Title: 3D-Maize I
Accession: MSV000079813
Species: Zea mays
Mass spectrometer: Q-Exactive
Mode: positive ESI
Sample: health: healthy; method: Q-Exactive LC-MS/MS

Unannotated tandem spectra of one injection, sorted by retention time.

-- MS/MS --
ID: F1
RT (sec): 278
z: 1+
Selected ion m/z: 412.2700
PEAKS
412.2670 [100]
310.2787 [4]
301.1454 [1]
285.1387 [1]
279.1279 [3]
266.2135 [5]
227.1255 [23]
209.1170 [2]
188.0937 [1]
151.0768 [1]
135.0821 [4]
133.0649 [29]
129.0561 [2]
123.1183 [1]
119.0871 [9]
111.0453 [3]
107.0871 [4]
105.0713 [1]
95.0869 [1]
83.0504 [2]
81.0710 [2]
81.0347 [2]

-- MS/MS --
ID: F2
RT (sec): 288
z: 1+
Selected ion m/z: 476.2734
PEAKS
433.2128 [2]
412.1302 [2]
306.2749 [4]
305.2668 [25]
305.2357 [2]
304.2634 [100]
304.2314 [6]
297.1337 [9]
279.1275 [1]
151.0776 [1]
134.0701 [6]
133.0649 [50]
121.1025 [1]
119.0868 [2]
109.1024 [2]
107.0869 [2]
105.0711 [2]
98.0612 [2]
95.0869 [5]
93.0711 [2]
83.0504 [2]
81.0711 [4]

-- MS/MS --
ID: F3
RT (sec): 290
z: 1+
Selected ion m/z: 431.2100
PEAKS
389.1792 [2]
297.1378 [1]
279.1225 [4]
217.1105 [3]
173.0807 [3]
155.0702 [18]
151.0753 [5]
147.0671 [2]
135.0803 [6]
134.0681 [11]
133.0648 [100]
129.0547 [4]
123.0806 [1]
120.0905 [1]
119.0857 [16]
111.0443 [4]
107.0859 [4]
105.0702 [3]
83.0497 [3]

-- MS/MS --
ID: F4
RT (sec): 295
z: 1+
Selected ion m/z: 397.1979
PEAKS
380.3233 [2]
379.3144 [12]
277.0768 [2]
261.0945 [2]
213.1034 [2]
147.0677 [2]
135.0820 [3]
133.1020 [2]
133.0665 [11]
131.0868 [2]
123.1181 [2]
120.0907 [10]
119.0858 [100]
115.0818 [2]
107.0868 [4]
97.0661 [2]
95.0867 [3]
91.0554 [2]
87.0452 [2]
85.0661 [2]
83.0501 [3]
81.0708 [4]

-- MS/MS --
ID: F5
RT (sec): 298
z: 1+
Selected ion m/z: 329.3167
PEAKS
329.3157 [12]
313.1798 [5]
295.2317 [3]
277.2206 [2]
269.2669 [25]
268.2634 [100]
173.1193 [2]
147.1183 [2]
135.1189 [3]
123.1185 [2]
121.1027 [3]
119.0864 [1]
109.1027 [5]
107.0870 [3]
105.0712 [2]
101.0613 [2]
97.1027 [2]
95.0870 [5]
93.0714 [3]
83.0870 [3]
81.0705 [5]
79.0555 [2]

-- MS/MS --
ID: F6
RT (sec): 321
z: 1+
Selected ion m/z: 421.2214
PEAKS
421.2194 [100]
375.2497 [2]
369.2435 [2]
343.2725 [2]
342.2695 [22]
341.2662 [98]
321.1444 [4]
257.2124 [2]
161.1334 [2]
146.9818 [6]
145.1023 [2]
133.1025 [3]
131.0864 [2]
121.1027 [2]
119.0872 [2]
109.1015 [3]
107.0860 [3]
95.0861 [4]
93.0712 [2]
91.0559 [2]
81.0714 [3]
79.0558 [2]

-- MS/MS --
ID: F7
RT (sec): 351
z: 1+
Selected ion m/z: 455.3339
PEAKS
455.3340 [63]
401.2239 [100]
355.3398 [2]
354.3367 [4]
345.1613 [46]
297.2791 [3]
289.0985 [19]
233.1536 [2]
177.0910 [1]
165.0910 [2]
151.0757 [2]
135.1168 [1]
123.1171 [3]
121.1011 [2]
109.1014 [3]
107.0857 [1]
97.1016 [1]
95.0861 [5]
93.0704 [2]
85.1017 [2]
83.0862 [3]
81.0705 [3]

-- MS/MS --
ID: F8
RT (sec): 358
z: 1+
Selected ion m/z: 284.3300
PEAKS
284.3357 [100]
284.2998 [36]

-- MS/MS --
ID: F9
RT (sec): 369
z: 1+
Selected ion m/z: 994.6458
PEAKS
522.3708 [2]
521.3587 [35]
520.3549 [88]
520.2820 [4]
476.3001 [16]
475.2971 [51]
420.2368 [15]
419.2346 [58]
364.1751 [22]
363.1719 [100]
363.1076 [4]
342.3129 [2]
341.3092 [2]
308.1132 [8]
307.1090 [46]
252.0522 [2]
251.0465 [20]
227.1311 [4]
159.1192 [2]
147.1184 [2]
119.0870 [2]
81.0713 [4]

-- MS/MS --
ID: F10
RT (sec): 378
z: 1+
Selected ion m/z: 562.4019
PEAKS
517.3458 [2]
477.3048 [2]
476.3004 [16]
475.2970 [36]
447.3450 [1]
421.2441 [2]
420.2376 [17]
419.2343 [48]
365.1778 [3]
364.1752 [29]
363.1718 [100]
309.1154 [1]
308.1126 [14]
307.1092 [55]
252.0495 [4]
251.0465 [32]
95.0858 [1]
88.0761 [3]
87.0923 [5]
85.0763 [1]
81.0704 [1]

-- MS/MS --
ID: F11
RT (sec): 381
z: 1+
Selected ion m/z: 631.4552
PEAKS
631.4554 [29]
613.4512 [1]
599.4404 [3]
569.4351 [6]
391.2064 [3]
390.1966 [24]
389.1933 [100]
389.1461 [4]
389.1223 [4]
334.1804 [3]
254.1095 [2]
253.1047 [18]
209.1149 [13]
208.1101 [4]
192.1106 [9]
191.1042 [90]
124.0498 [17]
110.0718 [4]
109.1023 [1]
95.0869 [3]
83.0867 [1]
81.0711 [3]

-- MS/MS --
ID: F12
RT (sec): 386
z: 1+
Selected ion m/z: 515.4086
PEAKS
515.4069 [15]
459.3094 [3]
419.2364 [9]
404.2441 [2]
403.2408 [7]
364.1799 [2]
363.1722 [15]
347.1831 [3]
307.1090 [8]
291.1169 [1]
251.0467 [9]
238.1167 [4]
237.1097 [29]
194.1264 [11]
193.1200 [100]
193.0956 [4]
154.0881 [3]
109.1028 [4]
105.0017 [1]
95.0870 [4]
83.0867 [2]
81.0712 [3]
